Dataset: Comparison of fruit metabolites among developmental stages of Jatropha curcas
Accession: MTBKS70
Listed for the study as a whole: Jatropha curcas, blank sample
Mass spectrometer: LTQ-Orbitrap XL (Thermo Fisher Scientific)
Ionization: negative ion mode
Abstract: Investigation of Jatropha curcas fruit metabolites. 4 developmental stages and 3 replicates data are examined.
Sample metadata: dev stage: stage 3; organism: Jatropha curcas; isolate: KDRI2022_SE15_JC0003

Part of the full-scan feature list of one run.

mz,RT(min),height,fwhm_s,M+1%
152.995,46.34,5.2e5,7,-
431.206,46.43,8.6e4,21,-
611.282,46.46,2.5e5,22,-
653.185,46.49,3.4e5,26,42
1207.773,46.49,9.3e4,27,63
1046.616,46.49,8.1e4,21,-
651.188,46.51,5.3e5,24,-
1261.545,46.54,5.1e5,29,-
1147.816,46.54,8.2e4,29,-
885.427,46.54,6.9e4,24,49
1295.672,46.57,2.5e5,17,69
1181.757,46.57,2.4e5,26,-
1073.797,46.57,1.9e5,31,-
431.208,46.57,1.5e5,17,-
1045.613,46.57,1.1e5,27,-
1183.764,46.57,7.0e4,26,-
652.191,46.60,1.8e5,22,-
1151.711,46.60,1.5e5,29,67
802.309,46.60,7.2e4,31,-
1262.548,46.63,3.4e5,27,36
499.206,46.63,1.0e5,35,-
431.231,46.63,8.7e4,24,-
1074.801,46.66,1.4e5,31,42
171.006,46.66,9.8e4,19,-
1182.761,46.68,1.5e5,31,-
431.235,46.68,6.6e4,15,-
297.152,46.71,1.2e5,19,-
199.070,46.92,7.4e4,33,-
594.961,47.06,8.2e4,21,-
865.532,47.09,6.6e4,32,-
169.014,47.21,3.0e5,97,-
199.072,47.21,6.8e4,16,-
564.329,47.30,3.6e5,44,29
199.070,47.33,7.8e4,46,-
463.290,47.36,8.3e4,12,-
1099.677,47.36,6.7e4,53,-
269.211,47.48,2.4e5,14,29
720.195,47.48,8.3e4,23,-
577.623,47.48,7.0e4,18,-
387.230,47.62,1.7e5,9,-
125.024,47.65,1.4e5,57,-
649.364,47.74,6.9e4,207,-
1098.640,47.77,7.7e4,118,-
435.250,47.83,1.9e5,64,-
992.686,47.83,1.5e5,39,-
613.226,47.98,9.6e4,37,-
678.396,48.09,9.6e4,34,-
199.072,48.12,7.4e4,11,-
1262.549,48.12,6.9e4,34,-
781.331,48.21,1.2e5,18,-
1073.798,48.24,7.5e4,37,61
1135.654,48.27,1.1e5,131,-
577.370,48.30,8.3e4,11,-
395.110,48.30,6.8e4,25,-
264.967,48.30,6.6e4,16,-
951.072,48.51,8.2e4,27,44
295.227,48.65,1.1e5,11,-
1051.283,48.86,1.8e5,225,-
699.205,48.86,1.4e5,148,-
719.192,48.95,1.9e5,392,-
698.213,48.98,5.4e5,285,-
1448.786,49.01,3.4e5,285,-
1049.287,49.01,2.9e5,589,-
963.499,49.01,1.6e5,318,-
199.066,49.04,6.9e4,23,-
311.168,49.07,4.1e5,50,19
953.745,49.07,8.1e4,50,74
699.216,49.13,1.2e5,50,-
867.290,49.24,1.3e5,108,-
713.511,49.39,9.0e4,11,38
199.064,49.42,7.3e4,41,-
1450.793,49.48,1.5e5,221,-
866.298,49.48,1.2e5,184,-
739.526,49.54,1.3e5,395,-
279.163,49.57,1.6e5,16,-
1025.771,49.57,7.0e4,16,81
951.752,49.60,1.5e5,16,54
577.388,49.60,7.8e4,20,-
1139.499,49.60,7.5e4,16,-
865.295,49.75,3.1e5,214,-
962.496,49.75,2.5e5,449,-
644.958,49.92,9.0e4,27,-
892.313,49.92,7.2e4,115,-
199.066,49.95,7.3e4,48,-
577.346,49.95,6.9e4,23,-
389.245,50.10,1.3e5,12,-
715.220,50.10,1.0e5,23,-
1466.128,50.28,7.1e4,50,-
723.552,50.31,3.0e5,142,-
1363.066,50.31,1.0e5,82,62
515.298,50.31,7.1e4,41,-
222.956,50.34,5.6e5,1016,11
350.097,50.34,2.3e5,39,18
1392.110,50.34,1.7e5,103,88
756.373,50.34,1.6e5,27,-
441.279,50.34,1.2e5,25,-
1418.126,50.34,8.0e4,48,83
164.950,50.37,4.4e5,646,-
453.270,50.37,2.6e5,14,28
449.311,50.37,2.1e5,11,-
678.396,50.37,1.5e5,12,52
690.575,50.37,1.3e5,18,-
549.256,50.37,1.1e5,18,-
325.184,50.37,9.7e4,30,-
939.562,50.37,8.9e4,16,-
752.414,50.37,8.8e4,14,-
765.554,50.37,8.4e4,16,50
407.264,50.37,8.4e4,11,-
257.175,50.37,7.3e4,12,-
523.330,50.37,6.8e4,9,-
623.274,50.40,1.7e5,32,29
208.063,50.40,1.7e5,52,-
763.588,50.40,1.3e5,14,66
1362.063,50.40,1.0e5,82,-
477.324,50.40,9.2e4,16,-
1467.132,50.40,7.1e4,64,51
1033.840,50.40,7.0e4,34,57
199.068,50.40,6.9e4,14,-
724.555,50.43,1.6e5,137,-
690.588,50.43,8.6e4,18,-
439.282,50.46,2.9e5,25,24
513.301,50.46,1.5e5,41,-
495.345,50.46,8.4e4,70,-
641.555,50.49,8.1e4,27,64
577.316,50.64,6.6e4,14,-
443.241,50.94,1.7e5,159,-
445.238,50.97,8.2e4,174,-
199.066,51.00,7.5e4,39,-
903.562,51.00,6.7e4,38,-
755.378,51.09,1.0e5,31,-
467.212,51.09,6.7e4,7,-
1058.481,51.12,8.8e4,22,50
199.068,51.18,7.3e4,27,-
996.781,51.24,8.6e4,13,-
995.777,51.24,8.4e4,20,-
852.604,51.45,1.2e5,120,-
863.555,51.54,8.7e4,22,-
311.168,51.57,2.2e5,36,-
865.548,51.60,8.7e4,31,-
681.539,51.60,7.8e4,96,-
577.295,51.60,6.6e4,7,-
1068.702,51.72,6.8e4,171,-
199.071,51.81,7.8e4,29,-
1036.839,51.87,1.4e5,194,-
853.607,51.87,8.4e4,36,-
939.553,51.93,9.0e4,106,-
704.566,52.05,7.2e5,388,-
681.552,52.05,1.1e5,98,-
927.285,52.05,9.6e4,99,-
1320.127,52.09,7.4e4,93,109
825.585,52.15,2.7e5,388,-
706.574,52.15,7.0e4,95,-
573.322,52.15,6.7e4,180,-
778.585,52.18,5.8e5,383,48
827.580,52.18,1.2e5,190,-
199.074,52.27,8.2e4,27,-
705.542,52.33,7.0e4,25,-
397.225,52.36,3.8e5,24,-
705.569,52.36,3.4e5,218,-
829.543,52.36,1.2e5,306,-
755.557,52.36,6.8e4,82,-
755.525,52.45,9.7e4,62,-
627.233,52.45,6.6e4,65,-
1181.435,52.51,1.1e5,329,-
866.536,52.54,1.3e5,60,-
1035.836,52.60,1.9e5,127,-
199.076,52.60,7.3e4,27,-
992.687,52.63,6.3e5,408,-
937.554,52.66,5.3e5,344,-
625.271,52.66,1.1e5,29,-
1285.152,52.66,1.0e5,49,-
441.279,52.66,7.8e4,24,-
936.561,52.69,4.9e5,338,-
513.301,52.69,1.1e5,16,-
697.293,52.69,6.9e4,20,-
1359.171,52.72,1.7e5,313,81
1139.719,52.75,1.8e5,349,-
690.575,52.75,9.6e4,140,-
1284.150,52.75,9.1e4,27,-
779.560,52.81,2.6e5,316,-
1286.152,52.84,6.9e4,45,-
1199.686,52.87,9.1e4,47,-
1110.857,53.09,7.4e4,44,-
641.553,53.12,8.5e4,15,-
1069.659,53.15,1.1e5,269,-
717.583,53.18,6.7e4,25,-
199.082,53.24,7.1e4,38,-
441.251,53.27,1.1e5,31,-
1069.543,53.30,6.6e4,56,72
199.080,53.39,7.4e4,45,-
1109.854,53.45,8.3e4,56,-
885.551,53.51,9.6e4,53,-
485.281,53.54,7.3e4,24,-
199.084,53.75,7.1e4,36,-
1304.968,53.78,1.4e5,31,-
939.551,54.09,1.2e5,187,-
642.557,54.09,7.0e4,95,-
293.178,54.21,4.2e5,36,20
1348.120,54.21,1.5e5,278,-
1012.576,54.21,8.5e4,33,-
